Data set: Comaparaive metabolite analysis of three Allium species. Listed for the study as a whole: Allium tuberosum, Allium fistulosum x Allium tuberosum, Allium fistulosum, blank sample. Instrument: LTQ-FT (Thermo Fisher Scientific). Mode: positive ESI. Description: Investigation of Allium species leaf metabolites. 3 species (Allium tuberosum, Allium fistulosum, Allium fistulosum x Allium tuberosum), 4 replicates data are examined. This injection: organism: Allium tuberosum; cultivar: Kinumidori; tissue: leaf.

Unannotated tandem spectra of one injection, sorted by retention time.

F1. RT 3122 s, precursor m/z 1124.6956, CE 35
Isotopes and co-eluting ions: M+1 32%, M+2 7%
**++++ (> 60 %)** 1066.6816
**+++ (25–60 %)** 1065.6978
**++ (5–25 %)** 995.7014	1038.6888	1067.6635	1105.7374	1106.6873
**+ (≤ 5 %)** 994.6475	1096.6602

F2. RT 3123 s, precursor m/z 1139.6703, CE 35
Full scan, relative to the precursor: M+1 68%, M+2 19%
**++++ (> 60 %)** 1081.6489
**+++ (25–60 %)** 1121.6367
**++ (5–25 %)** 1082.7427
**+ (≤ 5 %)** 1010.5702

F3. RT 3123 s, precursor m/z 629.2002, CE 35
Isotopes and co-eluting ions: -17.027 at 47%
**++++ (> 60 %)** 585.4787	610.5195	611.7897
**+++ (25–60 %)** 415.1784	416.2540	500.2087	572.3903	584.6580
**++ (5–25 %)** 339.9945	408.1017	478.5569	534.6144	536.4725	597.2909

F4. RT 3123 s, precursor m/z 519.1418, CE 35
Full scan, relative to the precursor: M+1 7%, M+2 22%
**++++ (> 60 %)** 281.0709
**+++ (25–60 %)** 502.9446
**++ (5–25 %)** 267.1671
**+ (≤ 5 %)** 298.7784

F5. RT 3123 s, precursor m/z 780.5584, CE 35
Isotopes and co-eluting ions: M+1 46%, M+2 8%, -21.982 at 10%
**++++ (> 60 %)** 500.4187	518.3142	720.2236
**+++ (25–60 %)** 357.7394	473.1095	502.2666	523.2313	697.4681	719.2331	721.5117	738.6672	744.5476	762.7026
**++ (5–25 %)** 483.2617

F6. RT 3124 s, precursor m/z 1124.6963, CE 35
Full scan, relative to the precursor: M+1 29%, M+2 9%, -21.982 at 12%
**++++ (> 60 %)** 1065.6788	1066.6323
**++ (5–25 %)** 995.6461	1067.7159	1105.6553	1106.6599
**+ (≤ 5 %)** 994.7725	1038.6779	1096.7307

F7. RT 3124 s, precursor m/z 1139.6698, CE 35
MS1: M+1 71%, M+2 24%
**++++ (> 60 %)** 1081.6057
**+++ (25–60 %)** 1121.5853
**++ (5–25 %)** 1082.6155
**+ (≤ 5 %)** 1010.6541

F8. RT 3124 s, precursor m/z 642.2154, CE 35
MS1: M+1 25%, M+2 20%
**++++ (> 60 %)** 355.0948	370.8938
**+++ (25–60 %)** 267.1319	429.1353	444.9954
**++ (5–25 %)** 207.1136	223.0774	281.1049	297.0009	341.0066	592.7830	613.2119	623.2685	624.4433

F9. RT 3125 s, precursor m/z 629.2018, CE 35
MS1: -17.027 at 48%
**++++ (> 60 %)** 585.3098
**+++ (25–60 %)** 415.3603	610.4809	611.3826
**++ (5–25 %)** 223.9813	416.3810	463.1473	570.4610	571.7591	572.5712	596.3909	597.2418	600.4041	601.4238

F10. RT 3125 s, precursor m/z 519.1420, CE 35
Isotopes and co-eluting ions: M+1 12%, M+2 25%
**++++ (> 60 %)** 281.0474
**+++ (25–60 %)** 502.8342
**++ (5–25 %)** 267.1175	298.7711	501.5107
**+ (≤ 5 %)** 415.0778	500.4008

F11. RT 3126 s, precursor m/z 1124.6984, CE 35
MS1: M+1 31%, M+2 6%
**++++ (> 60 %)** 1066.6440
**+++ (25–60 %)** 1065.6731	1106.6654
**++ (5–25 %)** 995.6049	1067.5752	1105.6472
**+ (≤ 5 %)** 1038.6945

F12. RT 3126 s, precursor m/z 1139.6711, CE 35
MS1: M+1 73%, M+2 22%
**++++ (> 60 %)** 1081.6229
**+++ (25–60 %)** 1121.6128
**++ (5–25 %)** 1082.6941
**+ (≤ 5 %)** 1010.5388

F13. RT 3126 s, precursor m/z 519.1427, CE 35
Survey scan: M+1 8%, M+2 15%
**++++ (> 60 %)** 281.0765	502.9249
**++ (5–25 %)** 151.0187	168.1667	267.1337	298.7197	316.2554	500.4367	501.3972
**+ (≤ 5 %)** 295.1978

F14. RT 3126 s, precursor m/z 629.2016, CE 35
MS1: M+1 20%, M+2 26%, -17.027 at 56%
**++++ (> 60 %)** 585.3976
**+++ (25–60 %)** 610.4973	611.5098
**++ (5–25 %)** 335.3014	415.1766	419.1986	444.6846	502.3415	506.4086	542.6470	569.4841	572.3870	592.4774	597.1815

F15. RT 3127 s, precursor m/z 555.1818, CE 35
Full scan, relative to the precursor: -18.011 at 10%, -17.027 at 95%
**++++ (> 60 %)** 534.4512	548.4360
**+++ (25–60 %)** 327.2383	452.3071	457.2397	458.3654	467.5140	491.0679	509.1973	521.0452	531.3253	536.4305	538.5544	542.6856

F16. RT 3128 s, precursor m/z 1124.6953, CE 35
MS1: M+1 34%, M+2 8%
**++++ (> 60 %)** 1065.6201	1066.6421
**++ (5–25 %)** 994.6206	995.6140	1067.6974	1105.6167	1106.6421
**+ (≤ 5 %)** 1038.6843

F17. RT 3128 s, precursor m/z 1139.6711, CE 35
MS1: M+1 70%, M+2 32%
**++++ (> 60 %)** 1081.6084
**+++ (25–60 %)** 1121.5884
**++ (5–25 %)** 1082.6820
**+ (≤ 5 %)** 1010.5278

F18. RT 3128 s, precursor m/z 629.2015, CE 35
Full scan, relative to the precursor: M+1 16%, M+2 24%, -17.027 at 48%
**++++ (> 60 %)** 585.3499	610.4938
**+++ (25–60 %)** 572.4993	597.3318	611.3638
**++ (5–25 %)** 415.0186	416.0650	478.2725	501.3319	568.3195	583.5345	596.1189	599.9741	620.4841

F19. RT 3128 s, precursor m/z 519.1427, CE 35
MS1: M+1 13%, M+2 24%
**++++ (> 60 %)** 281.0325
**+++ (25–60 %)** 502.8760
**++ (5–25 %)** 298.7081

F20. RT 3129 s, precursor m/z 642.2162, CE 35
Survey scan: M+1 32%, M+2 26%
**++++ (> 60 %)** 355.1182	370.9185
**+++ (25–60 %)** 267.0894	429.1417	444.8911
**++ (5–25 %)** 207.1710	223.0602	281.1150	296.9240	341.0846	592.7263	613.1977	623.2567	624.3776

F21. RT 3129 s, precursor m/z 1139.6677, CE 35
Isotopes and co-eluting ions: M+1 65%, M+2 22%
**++++ (> 60 %)** 1081.6323
**+++ (25–60 %)** 1121.6016
**++ (5–25 %)** 1082.6824
**+ (≤ 5 %)** 1010.6113

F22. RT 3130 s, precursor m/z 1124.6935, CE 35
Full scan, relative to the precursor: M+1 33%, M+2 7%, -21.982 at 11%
**++++ (> 60 %)** 1065.7283	1066.6550
**+++ (25–60 %)** 1106.6687
**++ (5–25 %)** 995.6465	1067.6807	1105.6990
**+ (≤ 5 %)** 994.6287

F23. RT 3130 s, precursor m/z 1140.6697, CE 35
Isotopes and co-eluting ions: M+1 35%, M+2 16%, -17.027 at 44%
**++++ (> 60 %)** 1081.6494	1082.6396
**+++ (25–60 %)** 1121.6277	1122.6663
**+ (≤ 5 %)** 1010.5793

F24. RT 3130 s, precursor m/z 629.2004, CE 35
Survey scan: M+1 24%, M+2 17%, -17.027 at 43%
**++++ (> 60 %)** 585.3557	611.3046
**+++ (25–60 %)** 610.4306
**++ (5–25 %)** 317.2620	385.2794	398.2828	415.2765	416.3475	526.4467	572.3547	579.6351	593.4269	597.2910	600.2326

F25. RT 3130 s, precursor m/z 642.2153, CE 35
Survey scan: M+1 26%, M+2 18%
**++++ (> 60 %)** 355.0090	370.9813
**+++ (25–60 %)** 267.0020	429.1371	444.9096
**++ (5–25 %)** 207.1267	223.1072	281.0780	296.9611	341.1104	397.2745	613.2432	623.2689	624.3774

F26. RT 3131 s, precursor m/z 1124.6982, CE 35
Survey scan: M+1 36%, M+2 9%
**++++ (> 60 %)** 1065.6753	1066.6414
**++ (5–25 %)** 994.6042	995.6478	1105.6719	1106.6760
**+ (≤ 5 %)** 1067.7461

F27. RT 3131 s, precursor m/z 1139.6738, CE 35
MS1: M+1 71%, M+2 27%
**++++ (> 60 %)** 1081.5979
**+++ (25–60 %)** 1121.6221
**++ (5–25 %)** 1082.6801
**+ (≤ 5 %)** 1010.5490

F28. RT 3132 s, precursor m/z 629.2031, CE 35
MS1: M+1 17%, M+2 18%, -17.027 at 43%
**++++ (> 60 %)** 585.3714	611.3598
**+++ (25–60 %)** 415.1345	572.3846	610.3587
**++ (5–25 %)** 300.2090	376.3501	385.1995	414.2832	416.2454	417.2780	500.4376	570.3991	597.6191

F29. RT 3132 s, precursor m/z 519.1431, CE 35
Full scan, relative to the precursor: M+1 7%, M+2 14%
**++++ (> 60 %)** 280.9953	502.8771
**++ (5–25 %)** 150.9445	168.1253	267.1063	298.8862	316.3588	341.0897	414.9097	500.5838	501.4382
**+ (≤ 5 %)** 221.0838	265.1038

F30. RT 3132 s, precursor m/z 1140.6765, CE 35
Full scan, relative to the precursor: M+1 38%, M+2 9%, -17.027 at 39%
**++++ (> 60 %)** 1081.6326	1082.6289
**+++ (25–60 %)** 1121.6389	1122.6326
**+ (≤ 5 %)** 1010.5323

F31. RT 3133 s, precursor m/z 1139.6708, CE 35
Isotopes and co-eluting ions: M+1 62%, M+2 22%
**++++ (> 60 %)** 1081.6560
**+++ (25–60 %)** 1121.6353
**++ (5–25 %)** 1082.7277
**+ (≤ 5 %)** 1010.5837

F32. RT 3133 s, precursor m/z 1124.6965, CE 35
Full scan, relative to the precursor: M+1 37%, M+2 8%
**++++ (> 60 %)** 1065.6760	1066.6587
**+++ (25–60 %)** 1106.6724
**++ (5–25 %)** 994.6195	995.7002	1105.6383
**+ (≤ 5 %)** 1038.6649	1096.6270

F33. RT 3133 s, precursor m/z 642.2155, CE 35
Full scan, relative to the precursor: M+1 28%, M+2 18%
**++++ (> 60 %)** 355.0583	370.9653
**+++ (25–60 %)** 267.0007	429.1127	445.0035
**++ (5–25 %)** 207.1139	223.1118	281.1770	296.9835	341.0643	592.7216	613.2989	623.2979
**+ (≤ 5 %)** 397.3083

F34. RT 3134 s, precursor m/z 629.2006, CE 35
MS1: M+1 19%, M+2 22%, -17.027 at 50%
**++++ (> 60 %)** 572.4461	585.4580	610.4721	611.4883
**+++ (25–60 %)** 315.1400	415.3092	436.3078	489.3372	597.0382
**++ (5–25 %)** 316.2609	482.1254	536.0370	555.0512	567.9267

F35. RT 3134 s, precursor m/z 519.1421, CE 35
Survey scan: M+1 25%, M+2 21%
**++++ (> 60 %)** 281.0400
**+++ (25–60 %)** 502.8383
**++ (5–25 %)** 298.8463	415.1169

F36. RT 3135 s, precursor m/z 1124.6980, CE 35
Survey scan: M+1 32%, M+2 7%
**++++ (> 60 %)** 1065.6982	1066.6761
**++ (5–25 %)** 995.6790	1067.6614	1105.7776	1106.7102
**+ (≤ 5 %)** 994.6156

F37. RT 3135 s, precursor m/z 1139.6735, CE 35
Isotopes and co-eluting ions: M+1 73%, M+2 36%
**++++ (> 60 %)** 1081.6030
**+++ (25–60 %)** 1121.5919
**++ (5–25 %)** 1082.7574
**+ (≤ 5 %)** 1010.5876

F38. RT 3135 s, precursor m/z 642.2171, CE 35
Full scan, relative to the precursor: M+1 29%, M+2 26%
**++++ (> 60 %)** 355.0233	370.9595
**+++ (25–60 %)** 267.0942	429.0673	444.8693
**++ (5–25 %)** 207.0949	223.1294	281.1855	296.8642	341.0845	430.2294	592.7440	623.3080	624.2405

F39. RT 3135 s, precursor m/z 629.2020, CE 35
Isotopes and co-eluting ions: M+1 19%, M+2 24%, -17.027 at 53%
**++++ (> 60 %)** 610.4577	611.4407
**+++ (25–60 %)** 415.3508	572.3644	585.4157
**++ (5–25 %)** 426.4864	436.2321	479.7774	579.4899	582.7885	592.6573	596.3757	597.2373	600.7545

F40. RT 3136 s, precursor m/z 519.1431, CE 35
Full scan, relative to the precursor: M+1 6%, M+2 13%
**++++ (> 60 %)** 281.1425
**+++ (25–60 %)** 502.9673
**++ (5–25 %)** 415.0924

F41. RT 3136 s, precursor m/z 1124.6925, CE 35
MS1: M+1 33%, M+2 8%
**++++ (> 60 %)** 1065.7134	1066.6506
**+++ (25–60 %)** 1106.7091
**++ (5–25 %)** 995.6274	1105.6890
**+ (≤ 5 %)** 994.6149	1067.6843

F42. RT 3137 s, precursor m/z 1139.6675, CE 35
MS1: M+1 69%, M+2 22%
**++++ (> 60 %)** 1081.6111
**+++ (25–60 %)** 1121.6240
**++ (5–25 %)** 1082.5427
**+ (≤ 5 %)** 1010.4834

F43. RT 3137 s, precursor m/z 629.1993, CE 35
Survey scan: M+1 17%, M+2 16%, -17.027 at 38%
**++++ (> 60 %)** 610.5283	611.3455
**+++ (25–60 %)** 415.2326	416.0999	569.5350	572.5023	585.4737
**++ (5–25 %)** 293.1454	316.1454	424.9362	436.1506	565.5643	582.2167	597.2858

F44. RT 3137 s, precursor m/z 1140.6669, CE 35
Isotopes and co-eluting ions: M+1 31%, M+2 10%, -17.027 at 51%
**++++ (> 60 %)** 1081.6438	1082.6512
**+++ (25–60 %)** 1121.5986	1122.6381
**+ (≤ 5 %)** 1010.6589

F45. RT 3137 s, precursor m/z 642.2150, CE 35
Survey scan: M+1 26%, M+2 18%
**++++ (> 60 %)** 355.1205	371.0264
**+++ (25–60 %)** 267.0114	429.1481	445.0326
**++ (5–25 %)** 207.1915	223.1044	281.0944	341.1371	397.2439	430.3258	592.7416	623.3171	624.3349

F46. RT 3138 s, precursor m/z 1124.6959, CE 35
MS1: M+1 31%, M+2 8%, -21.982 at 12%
**++++ (> 60 %)** 1066.7058
**+++ (25–60 %)** 1065.8064	1106.6777
**++ (5–25 %)** 995.6577	1067.7067	1105.6727
**+ (≤ 5 %)** 994.6831	1038.6576

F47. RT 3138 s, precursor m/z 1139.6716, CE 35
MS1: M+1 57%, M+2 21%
**++++ (> 60 %)** 1081.5735
**+++ (25–60 %)** 1121.6196
**++ (5–25 %)** 1082.6829

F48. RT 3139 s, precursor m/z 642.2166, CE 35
**++++ (> 60 %)** 355.0724	370.9982
**+++ (25–60 %)** 267.1352	429.0951	444.9625
**++ (5–25 %)** 207.0605	223.0847	281.2226	341.0864	592.8747	613.1973	623.3361	624.3027
**+ (≤ 5 %)** 297.0362

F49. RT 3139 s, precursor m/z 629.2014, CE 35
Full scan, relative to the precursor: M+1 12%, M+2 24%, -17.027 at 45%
**++++ (> 60 %)** 572.3845	597.4118
**+++ (25–60 %)** 415.1699	610.7093	611.3680
**++ (5–25 %)** 265.2458	317.3759	335.2532	416.2308	535.9551	569.3686	573.3242	585.3757	593.4040

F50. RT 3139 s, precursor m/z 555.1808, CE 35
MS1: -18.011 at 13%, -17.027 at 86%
**++++ (> 60 %)** 548.4843
**+++ (25–60 %)** 537.7324	542.7467	543.4078
**++ (5–25 %)** 297.7469	425.9894	426.7283	469.1561	509.6531	511.2144	530.1490	533.8799	536.3668	540.2896

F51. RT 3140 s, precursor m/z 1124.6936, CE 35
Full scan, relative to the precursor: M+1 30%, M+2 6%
**++++ (> 60 %)** 1066.6483
**+++ (25–60 %)** 1065.6350
**++ (5–25 %)** 995.6321	1105.6667	1106.6957
**+ (≤ 5 %)** 1067.6079

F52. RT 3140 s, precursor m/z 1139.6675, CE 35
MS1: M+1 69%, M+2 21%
**++++ (> 60 %)** 1081.6304
**+++ (25–60 %)** 1121.5765
**++ (5–25 %)** 1082.6630
**+ (≤ 5 %)** 1010.6334

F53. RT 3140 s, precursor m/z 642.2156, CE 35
**++++ (> 60 %)** 355.1179	370.9114
**+++ (25–60 %)** 267.0358	429.0900	444.9494
**++ (5–25 %)** 207.0667	223.1243	281.0996	296.9289	341.0152	592.6014	613.2579	623.2914
**+ (≤ 5 %)** 430.3599

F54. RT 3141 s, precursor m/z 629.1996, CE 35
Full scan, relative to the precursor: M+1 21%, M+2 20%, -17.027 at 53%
**++++ (> 60 %)** 415.2631	572.4026	610.6361
**+++ (25–60 %)** 416.4208	583.7219	586.9250	597.1116	611.4033
**++ (5–25 %)** 514.4715	536.3188	541.3964	573.5220	582.7201	585.5508

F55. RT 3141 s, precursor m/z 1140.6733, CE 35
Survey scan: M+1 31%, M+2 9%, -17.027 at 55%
**++++ (> 60 %)** 1081.6207	1082.6516
**+++ (25–60 %)** 1121.6353	1122.6733
**+ (≤ 5 %)** 1083.7050

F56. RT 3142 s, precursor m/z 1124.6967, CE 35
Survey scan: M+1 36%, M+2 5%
**++++ (> 60 %)** 1066.6318
**+++ (25–60 %)** 1065.6759
**++ (5–25 %)** 994.6382	995.6536	1067.7307	1105.6333	1106.6969
**+ (≤ 5 %)** 1096.6396

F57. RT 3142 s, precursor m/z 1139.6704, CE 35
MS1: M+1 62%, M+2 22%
**++++ (> 60 %)** 1081.5952
**+++ (25–60 %)** 1121.6052
**++ (5–25 %)** 1082.7041
**+ (≤ 5 %)** 1010.5747	1122.6611

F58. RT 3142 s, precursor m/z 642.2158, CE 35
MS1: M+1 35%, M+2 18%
**++++ (> 60 %)** 355.0991	370.9412
**+++ (25–60 %)** 267.0859	429.1214	444.9102
**++ (5–25 %)** 207.1042	223.0515	281.0813	297.0486	397.2106	430.3721	613.1959	623.2775	624.3646

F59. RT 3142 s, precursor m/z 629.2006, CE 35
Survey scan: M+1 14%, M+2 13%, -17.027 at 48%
**++++ (> 60 %)** 572.3367
**+++ (25–60 %)** 415.1384	523.3348	585.4067	597.4123	610.5715	611.3807
**++ (5–25 %)** 419.1601	434.2135	459.3749	464.3185	555.4319	596.2556	601.4815

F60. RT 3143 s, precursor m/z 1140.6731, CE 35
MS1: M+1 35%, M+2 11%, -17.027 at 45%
**++++ (> 60 %)** 1081.5979	1082.6155
**+++ (25–60 %)** 1121.6052	1122.6271
**++ (5–25 %)** 1010.6196

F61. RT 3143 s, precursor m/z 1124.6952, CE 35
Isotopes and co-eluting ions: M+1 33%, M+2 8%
**++++ (> 60 %)** 1065.6287	1066.6592
**+++ (25–60 %)** 1106.6680
**++ (5–25 %)** 994.6180	995.6665	1067.6859	1105.6674
**+ (≤ 5 %)** 1096.6647

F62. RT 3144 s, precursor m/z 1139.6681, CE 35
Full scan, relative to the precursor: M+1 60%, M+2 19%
**++++ (> 60 %)** 1081.6090
**+++ (25–60 %)** 1121.6396
**++ (5–25 %)** 1082.6807

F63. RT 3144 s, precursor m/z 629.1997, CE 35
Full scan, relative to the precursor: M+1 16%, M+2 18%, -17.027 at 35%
**++++ (> 60 %)** 610.4030	611.4964
**+++ (25–60 %)** 415.2772	489.4130	572.3347	597.3152
**++ (5–25 %)** 283.1495	327.3162	361.9749	416.3166	569.5067	583.2977	592.5683	596.4535

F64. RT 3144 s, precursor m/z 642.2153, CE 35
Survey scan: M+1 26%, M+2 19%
**++++ (> 60 %)** 355.0491	370.9515
**+++ (25–60 %)** 267.0605	429.1485	444.8668
**++ (5–25 %)** 207.1190	223.1056	281.0901	297.0092	341.0887	397.2189	430.3049	623.2702	624.3723

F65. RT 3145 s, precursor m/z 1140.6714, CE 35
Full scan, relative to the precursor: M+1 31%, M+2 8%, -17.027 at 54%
**++++ (> 60 %)** 1081.5870	1082.6069
**+++ (25–60 %)** 1121.6554	1122.6246
**+ (≤ 5 %)** 1010.6516

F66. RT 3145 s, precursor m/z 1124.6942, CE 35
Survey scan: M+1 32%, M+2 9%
**++++ (> 60 %)** 1066.6373
**+++ (25–60 %)** 1065.6436	1106.6681
**++ (5–25 %)** 995.6479	1067.6355	1105.6499
**+ (≤ 5 %)** 994.6135

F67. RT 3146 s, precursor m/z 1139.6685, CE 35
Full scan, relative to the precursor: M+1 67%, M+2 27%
**++++ (> 60 %)** 1081.5691
**+++ (25–60 %)** 1121.6621
**++ (5–25 %)** 1082.5701
**+ (≤ 5 %)** 1010.5732

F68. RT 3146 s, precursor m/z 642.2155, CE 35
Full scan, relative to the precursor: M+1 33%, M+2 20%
**++++ (> 60 %)** 355.0527	370.9503
**+++ (25–60 %)** 267.0276	429.1082	444.8550
**++ (5–25 %)** 207.1794	222.9954	281.1779	296.9634	341.0937	592.7669	613.3521	623.3298	624.3721

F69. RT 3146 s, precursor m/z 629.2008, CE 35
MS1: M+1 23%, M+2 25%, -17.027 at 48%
**++++ (> 60 %)** 572.2198	597.2651	610.4102	611.3896
**+++ (25–60 %)** 414.8879	620.4225
**++ (5–25 %)** 415.4943	429.2650	436.2762	480.3290	500.1924	501.0042	537.4951	585.1719

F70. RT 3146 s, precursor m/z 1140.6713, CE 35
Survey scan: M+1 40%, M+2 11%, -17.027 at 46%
**++++ (> 60 %)** 1081.6497	1082.6472
**+++ (25–60 %)** 1121.6216	1122.6719
**+ (≤ 5 %)** 1010.5371	1011.6669

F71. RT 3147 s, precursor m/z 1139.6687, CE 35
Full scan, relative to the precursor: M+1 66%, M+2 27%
**++++ (> 60 %)** 1081.6444
**+++ (25–60 %)** 1121.6333
**++ (5–25 %)** 1082.6685
**+ (≤ 5 %)** 1010.6167

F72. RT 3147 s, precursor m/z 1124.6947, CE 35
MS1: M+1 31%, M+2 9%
**++++ (> 60 %)** 1065.7040	1066.6638
**++ (5–25 %)** 994.5491	995.6234	1038.6749	1067.7291	1105.6477	1106.6879

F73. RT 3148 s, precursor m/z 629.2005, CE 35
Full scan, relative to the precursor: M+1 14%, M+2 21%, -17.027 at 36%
**++++ (> 60 %)** 610.2672	611.4492
**+++ (25–60 %)** 415.2668	489.2468	569.2057	572.3253	596.3249	597.2866
**++ (5–25 %)** 325.7408	365.0333	416.2809	418.7410	436.3085	598.8073

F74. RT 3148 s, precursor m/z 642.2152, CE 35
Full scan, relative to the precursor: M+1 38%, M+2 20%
**++++ (> 60 %)** 355.0989	371.0507
**+++ (25–60 %)** 267.1111	429.0491	445.0076
**++ (5–25 %)** 207.1244	223.1017	281.1653	340.9919	397.2659	430.2523	448.2164	592.6793	623.2449

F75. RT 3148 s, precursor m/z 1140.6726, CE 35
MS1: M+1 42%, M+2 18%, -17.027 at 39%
**++++ (> 60 %)** 1081.6577	1082.6393
**+++ (25–60 %)** 1121.6516	1122.6637

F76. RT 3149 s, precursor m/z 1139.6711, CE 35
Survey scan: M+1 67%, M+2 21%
**++++ (> 60 %)** 1081.6021
**+++ (25–60 %)** 1121.6509
**++ (5–25 %)** 1082.6256
**+ (≤ 5 %)** 1010.4801

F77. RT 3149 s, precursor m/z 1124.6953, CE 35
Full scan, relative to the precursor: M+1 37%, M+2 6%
**++++ (> 60 %)** 1065.7148	1066.6428
**+++ (25–60 %)** 1106.6677
**++ (5–25 %)** 994.5503	995.6448	1067.7090	1105.6699
**+ (≤ 5 %)** 1038.6567

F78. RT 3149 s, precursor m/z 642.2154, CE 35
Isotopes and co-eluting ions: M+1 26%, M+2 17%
**++++ (> 60 %)** 355.0422	370.9175
**+++ (25–60 %)** 429.1326	444.8997
**++ (5–25 %)** 207.1667	223.1066	266.9935	281.1198	296.9727	341.1136	430.2697	592.7126	623.3248	624.4105

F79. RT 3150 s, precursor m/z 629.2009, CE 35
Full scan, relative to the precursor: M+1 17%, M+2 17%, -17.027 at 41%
**++++ (> 60 %)** 415.2495	597.3300	610.4163	611.3951
**+++ (25–60 %)** 489.1690	572.5704
**++ (5–25 %)** 271.2756	416.3784	523.3846	543.7238	568.2569	571.8225	584.8589	601.2553

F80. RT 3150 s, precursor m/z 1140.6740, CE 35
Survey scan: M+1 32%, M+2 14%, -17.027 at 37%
**++++ (> 60 %)** 1081.6267	1082.6147
**+++ (25–60 %)** 1121.6539	1122.6621
**+ (≤ 5 %)** 1010.5361

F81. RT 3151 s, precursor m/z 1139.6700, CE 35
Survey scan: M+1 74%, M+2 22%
**++++ (> 60 %)** 1081.5747
**+++ (25–60 %)** 1121.6060
**++ (5–25 %)** 1082.6665

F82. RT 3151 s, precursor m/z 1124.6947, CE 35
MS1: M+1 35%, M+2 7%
**++++ (> 60 %)** 1066.6392
**+++ (25–60 %)** 1065.6689
**++ (5–25 %)** 995.6499	1067.6238	1105.8096	1106.7230
**+ (≤ 5 %)** 994.6650

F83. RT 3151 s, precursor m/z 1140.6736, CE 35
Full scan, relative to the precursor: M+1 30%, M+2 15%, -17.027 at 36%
**++++ (> 60 %)** 1081.6294	1082.6514
**+++ (25–60 %)** 1121.6211	1122.6217
**+ (≤ 5 %)** 1010.6061

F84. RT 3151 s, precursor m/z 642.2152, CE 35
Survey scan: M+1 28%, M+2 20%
**++++ (> 60 %)** 355.0566	370.9675
**+++ (25–60 %)** 267.0684	429.1215	444.8381
**++ (5–25 %)** 207.0295	223.1430	281.0968	297.0085	341.1072	430.2856	448.2124	623.2933	624.3215

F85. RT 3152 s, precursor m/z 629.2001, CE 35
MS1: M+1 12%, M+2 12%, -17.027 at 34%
**++++ (> 60 %)** 572.3762	597.2307	610.5165	611.5489
**+++ (25–60 %)** 415.2051	489.5027
**++ (5–25 %)** 374.0099	416.3647	421.0029	456.5606	584.7045	595.0733	601.2934	612.5712

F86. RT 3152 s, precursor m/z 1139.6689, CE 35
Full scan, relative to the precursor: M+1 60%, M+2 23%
**++++ (> 60 %)** 1081.5725
**+++ (25–60 %)** 1121.6420
**++ (5–25 %)** 1082.7244
**+ (≤ 5 %)** 1010.5743

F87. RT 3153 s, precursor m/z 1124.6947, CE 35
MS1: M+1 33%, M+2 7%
**++++ (> 60 %)** 1065.8098	1066.6844
**+++ (25–60 %)** 1106.6562
**++ (5–25 %)** 994.5781	995.5972	1067.7006	1105.7700
**+ (≤ 5 %)** 1038.6196	1096.6396

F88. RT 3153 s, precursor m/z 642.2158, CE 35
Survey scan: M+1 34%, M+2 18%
**++++ (> 60 %)** 355.0837	370.9457
**+++ (25–60 %)** 429.1563	444.9479
**++ (5–25 %)** 207.1268	222.9771	267.1176	281.1378	296.9703	340.9984	397.2545	430.3204	592.8631	623.3355

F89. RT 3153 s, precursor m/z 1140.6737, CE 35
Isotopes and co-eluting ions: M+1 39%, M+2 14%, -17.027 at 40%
**++++ (> 60 %)** 1081.6525	1082.6243
**+++ (25–60 %)** 1121.6143	1122.6493
**+ (≤ 5 %)** 1011.6783	1083.6250

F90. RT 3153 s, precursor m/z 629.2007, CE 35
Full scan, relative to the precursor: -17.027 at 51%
**++++ (> 60 %)** 610.5165	611.4536
**+++ (25–60 %)** 415.2764	489.4254	561.3478	572.3834	597.3623	601.3719
**++ (5–25 %)** 371.2534	414.2401	416.3339	556.6127	569.2621	583.3753

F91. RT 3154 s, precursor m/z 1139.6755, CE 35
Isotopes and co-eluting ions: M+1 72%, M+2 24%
**++++ (> 60 %)** 1081.6387
**+++ (25–60 %)** 1121.6216
**++ (5–25 %)** 1082.6194
**+ (≤ 5 %)** 1010.5715
